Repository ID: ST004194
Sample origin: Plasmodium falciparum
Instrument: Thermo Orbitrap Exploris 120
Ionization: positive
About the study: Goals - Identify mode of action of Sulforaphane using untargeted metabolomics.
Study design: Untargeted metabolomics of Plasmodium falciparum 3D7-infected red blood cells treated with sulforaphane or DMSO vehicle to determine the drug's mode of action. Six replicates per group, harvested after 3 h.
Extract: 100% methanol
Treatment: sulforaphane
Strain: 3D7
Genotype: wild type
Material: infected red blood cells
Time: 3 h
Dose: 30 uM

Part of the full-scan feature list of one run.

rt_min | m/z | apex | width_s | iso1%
3.28 | 481.348 | 7.4e5 | 14 | -
3.28 | 660.973 | 6.8e5 | 5 | -
3.30 | 244.191 | 9.9e5 | 8 | -
3.30 | 277.104 | 6.3e5 | 5 | -
3.30 | 774.637 | 5.4e5 | 13 | -
3.30 | 482.324 | 5.3e5 | 12 | -
3.31 | 680.629 | 1.7e6 | 9 | -
3.31 | 226.180 | 1.3e6 | 7 | -
3.31 | 476.306 | 8.7e5 | 11 | -
3.31 | 744.356 | 7.0e5 | 6 | -
3.33 | 237.170 | 1.3e6 | 8 | -
3.33 | 641.006 | 9.7e5 | 7 | -
3.33 | 672.608 | 8.8e5 | 12 | -
3.33 | 680.333 | 6.3e5 | 10 | -
3.34 | 676.026 | 1.4e6 | 4 | -
3.34 | 240.087 | 8.8e5 | 5 | -
3.34 | 685.233 | 7.3e5 | 5 | -
3.34 | 452.314 | 7.0e5 | 10 | -
3.34 | 636.803 | 5.9e5 | 7 | -
3.36 | 696.538 | 2.5e6 | 10 | 46
3.36 | 733.622 | 1.3e6 | 8 | -
3.36 | 432.280 | 1.2e6 | 8 | -
3.36 | 203.081 | 1.1e6 | 82 | -
3.36 | 333.144 | 1.0e6 | 8 | -
3.36 | 592.345 | 9.3e5 | 5 | -
3.36 | 675.926 | 7.1e5 | 8 | -
3.36 | 301.118 | 6.3e5 | 5 | -
3.36 | 689.435 | 6.3e5 | 5 | -
3.38 | 624.213 | 1.7e6 | 3 | -
3.38 | 482.361 | 1.2e6 | 18 | -
3.38 | 75.613 | 1.1e6 | 8 | -
3.38 | 667.521 | 1.1e6 | 11 | -
3.38 | 658.717 | 1.1e6 | 11 | -
3.38 | 410.240 | 1.1e6 | 4 | -
3.38 | 689.636 | 5.6e5 | 9 | -
3.38 | 759.254 | 5.5e5 | 6 | -
3.39 | 300.202 | 2.1e6 | 4 | -
3.39 | 344.228 | 1.7e6 | 4 | -
3.39 | 315.134 | 1.6e6 | 5 | -
3.39 | 242.102 | 1.4e6 | 3 | -
3.39 | 388.254 | 1.3e6 | 5 | -
3.39 | 387.036 | 1.2e6 | 7 | -
3.39 | 760.656 | 1.0e6 | 12 | -
3.39 | 193.143 | 9.9e5 | 6 | -
3.39 | 227.677 | 9.3e5 | 5 | -
3.39 | 475.326 | 8.8e5 | 5 | -
3.39 | 526.372 | 5.9e5 | 5 | -
3.41 | 256.175 | 2.3e6 | 4 | -
3.41 | 371.265 | 1.7e6 | 3 | -
3.41 | 717.591 | 1.6e6 | 78 | 41
3.41 | 718.573 | 1.3e6 | 58 | -
3.41 | 258.097 | 1.1e6 | 3 | -
3.41 | 825.569 | 9.5e5 | 5 | -
3.41 | 442.266 | 5.0e5 | 10 | -
3.41 | 758.626 | 4.0e5 | 7 | -
3.42 | 758.616 | 4.9e5 | 23 | -
3.42 | 693.526 | 4.9e5 | 46 | -
3.44 | 538.519 | 6.8e5 | 45 | -
3.44 | 209.165 | 5.7e5 | 13 | -
3.44 | 760.681 | 5.5e5 | 6 | -
3.44 | 793.578 | 5.3e5 | 15 | -
3.45 | 87.177 | 2.2e6 | 8 | -
3.45 | 90.067 | 1.0e6 | 11 | -
3.45 | 748.529 | 9.1e5 | 59 | -
3.45 | 717.562 | 6.6e5 | 7 | -
3.45 | 166.086 | 4.4e5 | 10 | -
3.47 | 348.773 | 1.6e6 | 14 | 26
3.47 | 762.531 | 9.0e5 | 43 | -
3.47 | 632.525 | 7.8e5 | 35 | -
3.47 | 259.165 | 7.2e5 | 9 | -
3.47 | 198.076 | 6.5e5 | 16 | -
3.47 | 190.148 | 4.8e5 | 16 | -
3.47 | 748.616 | 4.4e5 | 18 | -
3.47 | 767.562 | 4.3e5 | 5 | -
3.47 | 85.843 | 2.9e5 | 9 | -
3.48 | 172.133 | 6.7e5 | 16 | -
3.48 | 300.290 | 5.1e5 | 13 | -
3.48 | 383.331 | 4.3e5 | 41 | -
3.48 | 85.172 | 3.8e5 | 49 | -
3.50 | 195.123 | 1.0e6 | 25 | -
3.50 | 783.637 | 5.1e5 | 13 | -
3.51 | 690.507 | 2.4e6 | 57 | -
3.51 | 792.575 | 1.0e6 | 15 | -
3.51 | 837.547 | 5.8e5 | 6 | -
3.51 | 721.593 | 5.0e5 | 11 | -
3.51 | 790.537 | 4.9e5 | 30 | -
3.51 | 92.958 | 3.8e5 | 61 | -
3.53 | 634.541 | 2.4e6 | 37 | -
3.53 | 814.557 | 6.1e5 | 10 | -
3.53 | 90.291 | 5.5e5 | 39 | -
3.53 | 130.159 | 3.9e5 | 5 | -
3.53 | 391.284 | 3.7e5 | 5 | -
3.53 | 213.095 | 3.2e5 | 11 | -
3.54 | 171.113 | 1.8e6 | 76 | -
3.54 | 258.097 | 4.5e5 | 5 | -
3.54 | 789.680 | 3.7e5 | 8 | -
3.54 | 971.673 | 3.5e5 | 9 | -
3.54 | 124.087 | 3.3e5 | 9 | -
3.54 | 482.361 | 3.0e5 | 6 | -
3.56 | 760.669 | 1.0e6 | 4 | 39
3.56 | 90.067 | 9.9e5 | 6 | -
3.56 | 814.557 | 6.9e5 | 8 | -
3.56 | 840.575 | 6.0e5 | 17 | -
3.56 | 624.236 | 5.8e5 | 12 | -
3.56 | 774.545 | 4.3e5 | 17 | -
3.57 | 766.559 | 8.7e5 | 18 | -
3.57 | 760.487 | 7.8e5 | 16 | -
3.57 | 749.532 | 5.1e5 | 17 | -
3.57 | 82.281 | 4.6e5 | 28 | -
3.57 | 604.539 | 4.1e5 | 18 | -
3.57 | 383.218 | 4.0e5 | 12 | -
3.57 | 151.096 | 3.8e5 | 15 | -
3.57 | 82.505 | 3.8e5 | 49 | -
3.57 | 778.538 | 3.0e5 | 9 | -
3.59 | 180.031 | 9.6e5 | 26 | -
3.59 | 658.541 | 9.1e5 | 31 | -
3.59 | 820.584 | 4.7e5 | 14 | -
3.59 | 162.149 | 3.8e5 | 20 | -
3.59 | 680.480 | 3.6e5 | 5 | -
3.59 | 113.107 | 3.1e5 | 9 | -
3.59 | 297.156 | 2.5e5 | 7 | -
3.59 | 131.118 | 2.4e5 | 8 | -
3.60 | 760.656 | 1.3e6 | 25 | -
3.60 | 79.838 | 1.0e6 | 38 | -
3.60 | 691.511 | 9.6e5 | 26 | -
3.60 | 608.525 | 5.9e5 | 23 | -
3.60 | 760.746 | 2.9e5 | 6 | -
3.62 | 838.625 | 2.1e6 | 127 | -
3.62 | 635.544 | 1.2e6 | 25 | -
3.62 | 82.953 | 1.1e6 | 35 | -
3.62 | 756.590 | 7.2e5 | 39 | -
3.62 | 760.500 | 6.6e5 | 9 | -
3.62 | 359.371 | 5.1e5 | 62 | -
3.62 | 186.124 | 5.1e5 | 31 | -
3.62 | 539.523 | 3.4e5 | 6 | -
3.63 | 761.542 | 2.1e6 | 21 | -
3.63 | 414.235 | 7.7e5 | 24 | -
3.63 | 809.654 | 7.5e5 | 16 | -
3.63 | 179.039 | 7.3e5 | 18 | -
3.63 | 79.614 | 5.1e5 | 46 | -
3.63 | 804.638 | 4.9e5 | 13 | -
3.63 | 840.637 | 3.5e5 | 6 | -
3.63 | 402.268 | 3.4e5 | 12 | -
3.63 | 698.256 | 3.2e5 | 7 | -
3.65 | 686.572 | 1.3e6 | 57 | -
3.65 | 472.357 | 4.2e5 | 6 | -
3.65 | 702.509 | 4.2e5 | 17 | -
3.65 | 601.518 | 3.2e5 | 6 | -
3.68 | 661.559 | 1.3e6 | 49 | -
3.68 | 719.576 | 6.0e5 | 13 | -
3.68 | 400.244 | 5.3e5 | 35 | -
3.68 | 792.575 | 5.2e5 | 16 | -
3.68 | 810.653 | 4.8e5 | 8 | -
3.68 | 128.071 | 3.7e5 | 17 | -
3.68 | 620.597 | 3.0e5 | 10 | -
3.69 | 837.546 | 5.2e5 | 39 | -
3.69 | 190.148 | 4.6e5 | 7 | -
3.69 | 520.509 | 3.5e5 | 15 | -
3.71 | 799.604 | 1.3e6 | 66 | -
3.71 | 786.553 | 1.0e6 | 100 | -
3.71 | 689.592 | 5.9e5 | 15 | -
3.71 | 819.665 | 3.9e5 | 10 | -
3.71 | 199.180 | 2.7e5 | 8 | -
3.72 | 724.528 | 2.7e6 | 54 | -
3.72 | 90.067 | 1.0e6 | 6 | -
3.72 | 734.613 | 7.3e5 | 26 | -
3.72 | 687.576 | 6.6e5 | 26 | -
3.72 | 178.144 | 4.3e5 | 26 | -
3.72 | 757.594 | 3.8e5 | 25 | -
3.72 | 783.606 | 2.8e5 | 14 | -
3.74 | 764.604 | 2.2e6 | 15 | -
3.74 | 90.410 | 1.0e6 | 25 | -
3.74 | 760.474 | 6.9e5 | 10 | -
3.74 | 760.708 | 5.6e5 | 15 | -
3.74 | 203.139 | 5.4e5 | 12 | -
3.75 | 660.557 | 2.5e6 | 60 | -
3.75 | 754.573 | 7.9e5 | 5 | 74
3.75 | 748.617 | 5.3e5 | 9 | -
3.75 | 824.616 | 3.4e5 | 15 | -
3.75 | 83.177 | 3.2e5 | 38 | -
3.75 | 707.599 | 2.7e5 | 6 | -
3.75 | 269.129 | 2.5e5 | 8 | -
3.77 | 760.681 | 4.9e5 | 8 | -
3.78 | 356.352 | 5.5e5 | 8 | -
3.78 | 633.528 | 5.2e5 | 17 | -
3.80 | 788.567 | 1.7e6 | 6 | -
3.80 | 750.591 | 1.0e6 | 33 | -
3.80 | 760.463 | 5.9e5 | 14 | -
3.80 | 771.608 | 5.5e5 | 54 | -
3.80 | 630.619 | 4.6e5 | 7 | -
3.80 | 717.563 | 4.4e5 | 22 | -
3.80 | 794.590 | 4.3e5 | 23 | -
3.80 | 114.091 | 3.3e5 | 11 | -
3.80 | 85.843 | 3.1e5 | 24 | -
3.80 | 82.733 | 2.9e5 | 70 | -
3.81 | 776.559 | 1.5e6 | 89 | -
3.81 | 779.578 | 1.4e6 | 53 | -
3.81 | 818.663 | 8.3e5 | 23 | -
3.81 | 761.647 | 8.2e5 | 13 | -
3.81 | 789.581 | 6.7e5 | 6 | -
